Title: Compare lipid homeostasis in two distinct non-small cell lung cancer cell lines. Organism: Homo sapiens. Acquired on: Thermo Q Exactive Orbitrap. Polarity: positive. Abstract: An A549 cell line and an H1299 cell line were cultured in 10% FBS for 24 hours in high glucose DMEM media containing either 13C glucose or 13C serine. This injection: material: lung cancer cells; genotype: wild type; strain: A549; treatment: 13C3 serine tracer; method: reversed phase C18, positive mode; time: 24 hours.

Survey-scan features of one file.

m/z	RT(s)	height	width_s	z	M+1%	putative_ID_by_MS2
821.6515	782	4.1e6	6	-	-
822.6432	783	7.3e6	7	1	62
782.6499	784	3.8e6	6	1	59
704.5583	785	8.0e6	7	1	48	C39H79NO7P+
804.5897	786	5.0e6	7	1	50	C47H83NO7P+
706.5726	788	4.0e6	8	1	46
798.6367	788	3.6e6	9	1	32
829.6791	789	4.8e6	8	1	48
822.6000	789	3.1e6	9	1	59
890.6628	791	4.6e6	10	1	57	PC 44:6, C52H92NO8P [M+H]+
824.6113	791	3.6e6	12	1	50
735.4371	791	3.2e6	5	1	34
730.5743	792	8.3e7	7	1	48	C41H81NO7P+
752.5561	792	2.6e7	7	1	45
748.6209	792	1.5e7	8	1	48	PC O-34:0, C42H86NO7P [M+H]+
802.6316	792	9.9e6	9	1	52	PC 37:1, C45H88NO8P [M+H]+
565.5663	792	6.6e6	6	1	39
774.5382	792	6.5e6	8	1	44
770.6024	792	3.9e6	8	1	43
780.5896	795	2.3e7	6	1	47	C45H83NO7P+
758.2212	795	1.1e7	6	1	73
840.6467	795	1.0e7	17	1	56
802.5719	795	6.9e6	6	1	56
848.6573	795	4.8e6	7	1	54
610.5392	795	3.5e6	6	1	41
862.6291	795	3.0e6	17	1	57
772.6208	796	1.6e7	7	1	48	C44H87NO7P+
794.6032	796	4.2e6	7	1	47
808.6564	797	5.7e6	7	-	-
806.6469	798	3.6e6	7	1	73
733.5883	798	3.3e6	12	1	39
798.5994	800	5.6e6	7	1	55	C45H85NO8P+
828.6472	800	3.8e6	9	1	45	C47H91NO8P+
787.6684	801	1.0e8	7	1	59
809.6502	801	3.3e7	7	1	55
796.6180	802	5.7e6	7	1	51
834.6691	802	4.8e6	5	-	-
832.6620	802	3.3e6	5	1	66
774.6364	803	2.2e7	8	1	49	PC O-36:1, C44H88NO7P [M+H]+
813.6840	805	2.3e8	8	1	61	SM 42:2;O2, C47H93N2O6P [M+H]+
835.6653	806	7.7e7	8	1	63	C47H93N2NaO6P+
838.6744	806	2.6e7	8	1	29
866.6621	806	5.0e6	14	1	52
917.6689	806	3.4e6	8	1	58
780.5895	807	1.2e7	7	1	51	C45H83NO7P+
790.6312	807	1.2e7	8	1	47	PC 36:0, C44H88NO8P [M+H]+
893.6239	807	4.4e6	9	1	65
802.5720	807	3.4e6	7	1	54
812.6140	807	3.3e6	8	-	-
313.2731	811	8.8e6	6	1	20	C19H37O3+
586.5399	811	7.5e6	6	1	45	DG 32:0, C35H68O5 [M+NH4]+
591.4952	812	1.5e7	6	1	38
369.3509	812	1.5e7	38	1	30	C27H45+
551.5028	812	1.4e7	7	1	40	C35H67O4+
714.6180	812	7.8e6	16	1	55	CE 22:6, C49H76O2 [M+NH4]+
719.5733	813	1.1e7	14	1	52
774.6004	813	1.0e7	9	1	51	C43H85NO8P+
796.5822	813	3.6e6	9	1	49
806.6053	813	3.3e6	8	1	59
725.3963	817	4.5e8	6	1	35
730.3506	817	1.3e8	6	1	35
816.6470	817	4.8e7	8	1	51	PC 38:1, C46H90NO8P [M+H]+
838.6289	817	1.3e7	8	1	52	C46H90NNaO8P+
746.3248	817	1.2e7	7	1	36
812.3543	817	5.7e6	6	1	40
824.6509	817	3.9e6	7	1	51	C48H90NO7P [M+H]+
669.6284	819	1.3e7	7	1	45
841.7052	819	3.2e6	9	1	43
617.5108	823	2.4e7	7	1	40
789.6836	823	1.9e7	7	1	56	SM 40:0;O2, C45H93N2O6P [M+H]+
612.5556	823	1.6e7	7	1	40	DG 34:1, C37H70O5 [M+NH4]+
577.5184	823	1.4e7	8	1	40	C37H69O4+
811.6652	823	5.9e6	7	1	55
339.2887	823	5.0e6	7	1	26	C21H39O3+
800.6161	823	3.5e6	11	1	59	C45H87NO8P+
831.6952	825	1.5e7	9	1	57
842.6627	826	1.4e7	11	1	55	C48H92NO8P [M+H]+
864.6446	826	4.0e6	10	1	54
855.6843	826	3.0e6	9	1	42
815.6983	827	2.9e7	9	1	58	SM 42:1;O2, C47H95N2O6P [M+H]+
801.6843	827	2.0e7	8	1	58
837.6805	827	1.1e7	7	1	57
782.6050	827	6.3e6	8	1	50	C45H85NO7P+
823.6660	827	6.0e6	8	1	58
850.6736	830	3.0e7	7	1	65
810.6817	830	2.0e7	7	1	61	HexCer 42:2;O2, C48H91NO8 [M+H]+
648.6283	830	4.1e6	7	1	57	Cer 42:2;O2, C42H81NO3 [M+H]+
828.6940	831	1.3e7	6	1	71
827.7008	831	5.4e6	8	-	-
638.5716	833	4.4e6	9	1	43	DG 36:2, C39H72O5 [M+NH4]+
643.5271	834	5.0e6	10	1	44
832.2408	836	7.7e6	6	1	75
758.6060	842	6.2e6	9	1	48
868.6795	842	3.7e6	17	-	-	PC 42:3, C50H94NO8P [M+H]+
593.5977	845	4.8e6	7	1	43
836.6855	847	2.1e7	6	-	-
834.6790	847	1.3e7	6	1	72
814.7043	847	1.1e7	6	-	-
796.6934	847	7.9e6	6	1	45
812.6975	847	6.6e6	6	1	75
794.6867	848	4.9e6	6	1	71
645.5576	849	5.6e6	19	1	47
895.6397	852	4.9e6	9	1	71
919.6845	852	3.8e6	9	1	60
815.6997	853	2.0e8	8	1	62	SM 42:1;O2, C47H95N2O6P [M+H]+
837.6808	853	6.7e7	8	1	65
840.6902	853	2.4e7	8	1	26
967.8794	855	1.1e7	7	1	75
989.8613	855	2.9e6	6	1	59
802.6673	855	2.9e6	9	1	47	PC O-38:1, C46H92NO7P [M+H]+
863.6971	857	4.0e6	9	1	70	C49H97N2O6P [M+Na]+
841.7156	858	1.2e7	8	1	63	SM 44:2;O2, C49H97N2O6P [M+H]+
537.5235	860	4.1e6	6	1	36
577.5163	861	3.8e6	6	1	37
632.6246	864	8.4e6	7	1	39
672.6171	864	7.7e6	7	1	42
630.6179	864	5.2e6	7	-	-
670.6102	864	4.6e6	7	-	-
671.6138	864	3.6e6	7	-	-
650.6352	865	3.9e6	6	1	42
631.6213	865	3.7e6	7	-	-
313.2731	867	4.5e6	8	1	20	C19H37O3+
619.5266	868	1.8e7	7	1	40
579.5341	868	1.7e7	7	1	42	C37H71O4+
614.5713	868	8.3e6	6	1	46	DG 34:0, C37H72O5 [M+NH4]+
341.3044	868	4.8e6	7	1	22	C21H41O3+
369.3509	868	3.2e7	18	1	29	C27H45+
695.5731	868	2.1e7	16	1	54
690.6178	869	5.7e6	16	1	57	CE 20:4, C47H76O2 [M+NH4]+
844.6784	872	1.2e7	10	1	58	PC 40:1, C48H94NO8P [M+H]+
866.6602	872	3.6e6	10	1	48	C48H94NNaO8P+
753.4275	873	2.3e8	6	1	37
758.3819	873	7.4e7	6	1	37
774.3559	873	8.1e6	6	1	35
701.6186	873	3.8e6	304	1	48
840.3852	874	3.6e6	6	1	38
818.7177	877	7.2e6	9	-	-
839.6954	877	3.8e6	10	1	58
819.7218	878	8.3e6	9	1	42
906.2590	878	5.9e6	6	1	86
645.5420	879	7.6e6	9	1	44
640.5871	879	5.8e6	9	1	45	DG 36:1, C39H74O5 [M+NH4]+
605.5500	879	4.0e6	9	1	40	C39H73O4+
870.6945	881	1.1e7	13	1	57	PC 42:2, C50H96NO8P [M+H]+
829.7162	883	3.8e6	9	1	63
650.6354	884	6.9e6	6	1	39
690.6272	884	4.6e6	7	1	41
648.6288	884	3.1e6	7	-	-
967.8803	886	1.2e7	7	1	67
1266.1324	898	3.4e6	8	1	86
843.7313	915	5.0e6	10	1	66	SM 44:1;O2, C49H99N2O6P [M+H]+
674.6323	918	2.2e7	7	1	43
652.6505	918	1.4e7	7	1	40
633.6369	918	1.2e7	7	-	-
650.6439	918	6.7e6	7	-	-
634.6401	919	3.0e7	7	1	42
632.6335	919	1.4e7	7	-	-
672.6255	919	1.1e7	7	-	-
673.6290	919	8.3e6	7	-	-
651.6472	919	5.1e6	7	-	-
980.2781	923	5.1e6	6	1	94
832.6698	924	3.1e6	9	1	44
846.6946	926	3.0e6	12	1	53	PC 40:0, C48H96NO8P [M+H]+
671.5732	929	1.3e7	17	1	50
666.6179	929	3.8e6	15	1	62	CE 18:2, C45H76O2 [M+NH4]+
369.3509	929	2.2e7	19	1	30	C27H45+
642.6026	930	5.1e6	8	1	42	DG 36:0, C39H76O5 [M+NH4]+
341.3044	930	3.7e6	9	1	24	C21H41O3+
607.5654	932	1.7e7	7	1	43	C39H75O4+
647.5579	932	1.3e7	8	1	44
781.4589	937	1.0e8	7	1	40
786.4137	937	3.7e7	7	1	39
872.7099	937	9.4e6	16	1	56	C50H98NO8P [M+H]+
802.3876	937	4.4e6	7	1	41
365.1050	942	1.4e7	255	-	-
898.7261	943	6.5e6	11	1	59	PC 44:2, C52H100NO8P [M+H]+
575.5031	964	3.0e6	12	1	40
1054.2974	977	3.9e6	7	1	106
369.3510	984	1.2e7	22	1	30	C27H45+
721.5892	984	3.4e6	17	1	57
874.7262	1000	3.0e6	15	1	58	PC 42:0, C50H100NO8P [M+H]+
809.4903	1016	2.9e7	7	1	42
814.4454	1016	1.0e7	7	1	42
900.7414	1016	5.4e6	14	1	59	PC 44:1, C52H102NO8P [M+H]+
404.8187	1054	3.2e6	22	-	-
793.5690	1057	3.0e6	11	1	42
299.0617	1141	2.8e7	88	-	-
300.0609	1141	7.6e6	88	-	-
297.0824	1147	1.7e7	87	-	-
281.0504	1147	1.2e7	86	-	-
225.0425	1153	9.1e6	88	-	-
301.0573	1153	4.0e6	88	-	-
298.0828	1153	4.6e6	86	-	-
223.0635	1158	2.2e7	88	-	-
224.0629	1159	3.3e6	87	-	-
223.0636	1208	1.8e7	2	-	-
281.0507	1208	1.1e7	3	1	26
225.0426	1208	7.7e6	2	-	-
224.0630	1208	3.5e6	2	1	6
